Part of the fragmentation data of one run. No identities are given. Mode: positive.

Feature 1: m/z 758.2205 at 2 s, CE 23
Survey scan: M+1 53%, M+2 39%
++++, >60%: 299.061 | +++, 25-60%: 281.051	355.070	359.028	415.036	429.088	503.107 | ++, 5-25%: 107.967	125.997	149.045	167.056	221.084	228.969	239.095	277.735	295.103	299.081	334.956	370.146	598.577 | +, <5%: 106.112	521.559

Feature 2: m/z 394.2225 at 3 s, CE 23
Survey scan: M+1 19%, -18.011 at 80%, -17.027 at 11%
++++, >60%: 256.209	299.861	372.446

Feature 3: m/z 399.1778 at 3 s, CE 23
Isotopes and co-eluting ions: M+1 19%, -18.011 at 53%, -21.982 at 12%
++++, >60%: 399.177 | +, <5%: 80.944	120.997	128.827	287.278	372.901

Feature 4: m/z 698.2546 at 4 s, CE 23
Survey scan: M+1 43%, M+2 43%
++++, >60%: 99.088	142.858	195.016	261.007	492.819

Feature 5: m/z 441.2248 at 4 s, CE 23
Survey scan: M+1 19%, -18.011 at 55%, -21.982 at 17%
++++, >60%: 441.224 | +, <5%: 88.978	158.933	172.062	174.984	179.927	243.044	378.233

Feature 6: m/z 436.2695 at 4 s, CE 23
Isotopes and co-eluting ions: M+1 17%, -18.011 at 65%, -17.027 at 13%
++++, >60%: 228.963 | +++, 25-60%: 56.990	57.939	78.958	80.907	232.267	319.282	370.133	431.947

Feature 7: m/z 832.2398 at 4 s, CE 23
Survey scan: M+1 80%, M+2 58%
++++, >60%: 355.069 | ++, 5-25%: 202.089	205.761	221.085	239.095	281.051	299.062	377.736	429.089	642.909

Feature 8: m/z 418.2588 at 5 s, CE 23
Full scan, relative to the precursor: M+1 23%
++++, >60%: 202.066	202.089	228.968 | +++, 25-60%: 63.094	69.988	97.877	143.963	269.896	281.205

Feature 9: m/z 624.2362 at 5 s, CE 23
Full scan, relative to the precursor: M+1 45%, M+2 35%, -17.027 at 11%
++++, >60%: 202.089 | +++, 25-60%: 79.899	107.019	176.991	238.047	265.061	292.717	334.703	365.738	424.426

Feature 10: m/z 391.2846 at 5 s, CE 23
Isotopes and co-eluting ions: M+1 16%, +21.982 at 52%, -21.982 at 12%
++++, >60%: 97.050	133.830	148.077	228.963	265.745

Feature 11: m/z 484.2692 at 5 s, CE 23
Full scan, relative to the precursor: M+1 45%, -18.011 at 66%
++++, >60%: 484.276 | ++, 5-25%: 54.912	141.079	224.074	287.881	393.018

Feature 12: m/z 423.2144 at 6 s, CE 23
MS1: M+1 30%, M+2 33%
++++, >60%: 423.214 | ++, 5-25%: 145.043	147.933	210.252	228.971

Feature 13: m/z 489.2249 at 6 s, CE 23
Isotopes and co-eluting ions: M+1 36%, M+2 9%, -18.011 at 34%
++++, >60%: 489.224 | ++, 5-25%: 160.851	303.983 | +, <5%: 61.051	388.102

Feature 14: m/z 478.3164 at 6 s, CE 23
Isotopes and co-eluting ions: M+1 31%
++++, >60%: 202.066 | +++, 25-60%: 88.978	132.022	189.825	207.255	209.161	228.961	243.216	314.362

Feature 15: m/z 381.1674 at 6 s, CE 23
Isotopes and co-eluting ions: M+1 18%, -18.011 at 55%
++++, >60%: 381.167 | ++, 5-25%: 83.074	88.978	196.064 | +, <5%: 207.019	225.031	337.192

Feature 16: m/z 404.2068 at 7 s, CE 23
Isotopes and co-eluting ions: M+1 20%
++++, >60%: 50.844	52.893	55.465	93.742	103.513	118.284	129.536	208.927	317.644	370.749

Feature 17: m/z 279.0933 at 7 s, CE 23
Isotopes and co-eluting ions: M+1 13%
++++, >60%: 279.093 | ++, 5-25%: 66.144	105.046	110.279	168.248	202.089	238.437

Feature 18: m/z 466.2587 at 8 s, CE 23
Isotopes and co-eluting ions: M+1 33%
++++, >60%: 202.089 | +++, 25-60%: 115.977	199.046	204.048	289.971

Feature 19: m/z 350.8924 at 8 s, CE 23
++++, >60%: 56.233	56.725	58.412	69.474	75.288	88.979	90.977	101.676	156.270

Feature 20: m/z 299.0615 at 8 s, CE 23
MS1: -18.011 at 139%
++++, >60%: 88.980	111.115	211.079	225.128	287.708	299.064 | +++, 25-60%: 65.917	76.935

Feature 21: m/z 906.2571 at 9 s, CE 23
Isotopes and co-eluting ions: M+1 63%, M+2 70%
++++, >60%: 355.071	429.089 | +++, 25-60%: 136.077	228.967	262.943	299.062	371.113	475.711	505.308	532.674

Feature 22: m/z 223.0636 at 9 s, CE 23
++++, >60%: 223.064 | +++, 25-60%: 100.884	207.032 | ++, 5-25%: 93.083	194.856

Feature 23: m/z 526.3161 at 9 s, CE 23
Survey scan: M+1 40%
++++, >60%: 103.081	214.138	240.185	349.713

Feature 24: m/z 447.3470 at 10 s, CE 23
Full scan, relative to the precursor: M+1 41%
++++, >60%: 96.112	123.916	273.213	429.146 | +++, 25-60%: 58.926	217.065	224.969

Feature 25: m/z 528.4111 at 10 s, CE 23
++++, >60%: 81.539	83.659	102.962	128.353	169.355	202.089 | +++, 25-60%: 56.437	95.551	95.880	101.459

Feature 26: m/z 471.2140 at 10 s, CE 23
++++, >60%: 471.215 | ++, 5-25%: 120.005	197.996	228.964	233.202	389.381

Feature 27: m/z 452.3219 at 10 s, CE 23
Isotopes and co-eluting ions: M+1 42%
++++, >60%: 58.630	59.059	69.122	75.312	81.595	92.330	106.483	109.739	150.020	232.267	260.522

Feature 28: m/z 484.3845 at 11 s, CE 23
++++, >60%: 228.972 | +++, 25-60%: 194.873	317.858

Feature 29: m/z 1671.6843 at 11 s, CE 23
++++, >60%: 151.083	174.384	180.199	213.552	237.742	246.350	261.556	424.066	426.084	495.755	570.041	584.222	806.559	807.770	1115.640	1175.487

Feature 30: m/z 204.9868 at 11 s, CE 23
++++, >60%: 204.987 | +++, 25-60%: 88.978

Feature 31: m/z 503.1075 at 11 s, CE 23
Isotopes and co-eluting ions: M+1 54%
++++, >60%: 299.062	415.036 | +++, 25-60%: 74.965	121.074	124.943	167.055	281.051	282.699	418.189	430.142

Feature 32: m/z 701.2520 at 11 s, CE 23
++++, >60%: 228.971 | +++, 25-60%: 88.005	124.070	358.276	490.782

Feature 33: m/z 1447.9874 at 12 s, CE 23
++++, >60%: 202.089	204.002	867.441 | +++, 25-60%: 305.056	394.848	401.769	443.315

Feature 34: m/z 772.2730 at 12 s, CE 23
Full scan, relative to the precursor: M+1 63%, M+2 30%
++++, >60%: 202.089 | +++, 25-60%: 80.948	82.945	85.874	165.129	324.903	574.916

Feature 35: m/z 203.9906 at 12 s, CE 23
++++, >60%: 203.991 | ++, 5-25%: 88.978	105.084	161.007	197.801

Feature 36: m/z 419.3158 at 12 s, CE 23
++++, >60%: 228.961 | +++, 25-60%: 65.090	202.089	327.080	352.210

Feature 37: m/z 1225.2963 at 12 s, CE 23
++++, >60%: 562.687	615.529	1002.378	1058.609	1128.381

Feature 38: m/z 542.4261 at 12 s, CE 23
++++, >60%: 62.972	104.850	161.198	435.704	444.828	449.172	499.772

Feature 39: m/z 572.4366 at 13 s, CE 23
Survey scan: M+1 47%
++++, >60%: 66.146	67.872	79.305	133.648	140.210	167.404	172.774	190.712	203.508	230.974	256.150	369.760

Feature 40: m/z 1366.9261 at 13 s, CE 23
++++, >60%: 202.089 | +++, 25-60%: 235.134	355.305	702.497	906.201	1233.358

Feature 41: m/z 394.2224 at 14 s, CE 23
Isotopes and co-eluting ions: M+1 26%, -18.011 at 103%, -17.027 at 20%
++++, >60%: 88.978	238.942 | +++, 25-60%: 133.117

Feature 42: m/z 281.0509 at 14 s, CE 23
++++, >60%: 281.052 | +++, 25-60%: 202.089	228.958	228.973 | ++, 5-25%: 101.972

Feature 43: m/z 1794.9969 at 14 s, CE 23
++++, >60%: 202.078 | ++, 5-25%: 180.084	194.779	259.591	361.913	433.431	530.292	581.110	915.480

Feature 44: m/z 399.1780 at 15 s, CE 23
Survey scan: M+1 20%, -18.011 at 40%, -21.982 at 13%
++++, >60%: 399.178 | ++, 5-25%: 202.078 | +, <5%: 88.028	143.879	167.144	201.137

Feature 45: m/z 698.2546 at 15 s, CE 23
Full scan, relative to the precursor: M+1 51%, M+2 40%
++++, >60%: 202.078 | +++, 25-60%: 88.978	176.957	208.192	221.085	295.103	427.272	470.280	552.437	616.586	649.518 | ++, 5-25%: 103.932	105.141	108.127	118.002	145.988	220.239

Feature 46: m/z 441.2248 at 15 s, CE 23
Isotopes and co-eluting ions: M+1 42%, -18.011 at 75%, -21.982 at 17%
++++, >60%: 441.225 | ++, 5-25%: 202.078 | +, <5%: 62.978	88.978	95.880	98.036	118.019	171.010	227.271	278.256

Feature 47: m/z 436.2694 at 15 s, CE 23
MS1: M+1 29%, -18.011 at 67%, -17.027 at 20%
++++, >60%: 202.078 | +++, 25-60%: 228.968 | ++, 5-25%: 61.900	91.074	118.845	205.908	210.948	213.960	224.097	309.752	314.330	341.738	342.868

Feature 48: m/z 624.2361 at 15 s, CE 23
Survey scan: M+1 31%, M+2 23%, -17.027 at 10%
++++, >60%: 202.078 | ++, 5-25%: 91.924	130.048	135.980	137.014	232.923	243.202	307.378	395.216	483.243	525.885	555.024	573.584

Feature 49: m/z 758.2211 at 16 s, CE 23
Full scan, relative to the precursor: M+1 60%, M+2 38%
++++, >60%: 299.062	429.088	503.108 | +++, 25-60%: 202.078	221.084	281.051	355.070	359.029	415.037 | ++, 5-25%: 80.948	100.114	149.045	225.042	228.971	239.095	295.104	311.929	313.810	341.019	565.743	758.221 | +, <5%: 122.127	205.818	255.257	344.978

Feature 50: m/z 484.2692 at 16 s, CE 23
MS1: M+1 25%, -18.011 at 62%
++++, >60%: 202.078 | +++, 25-60%: 484.276 | ++, 5-25%: 59.944	82.905	99.868	171.085	182.889	203.082	220.915	228.967	355.257

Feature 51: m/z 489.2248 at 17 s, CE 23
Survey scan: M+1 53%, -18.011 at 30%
++++, >60%: 489.225 | ++, 5-25%: 102.134	117.859	418.999

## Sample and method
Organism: Homo sapiens
Instrument: Thermo Orbitrap Exploris 240
Material: cultured fibroblast cells
Treatment: HCMV infection (TB40/E-GFP)
Time: 48 hours post infection
Strain: HFF-hTERT fibroblasts
Run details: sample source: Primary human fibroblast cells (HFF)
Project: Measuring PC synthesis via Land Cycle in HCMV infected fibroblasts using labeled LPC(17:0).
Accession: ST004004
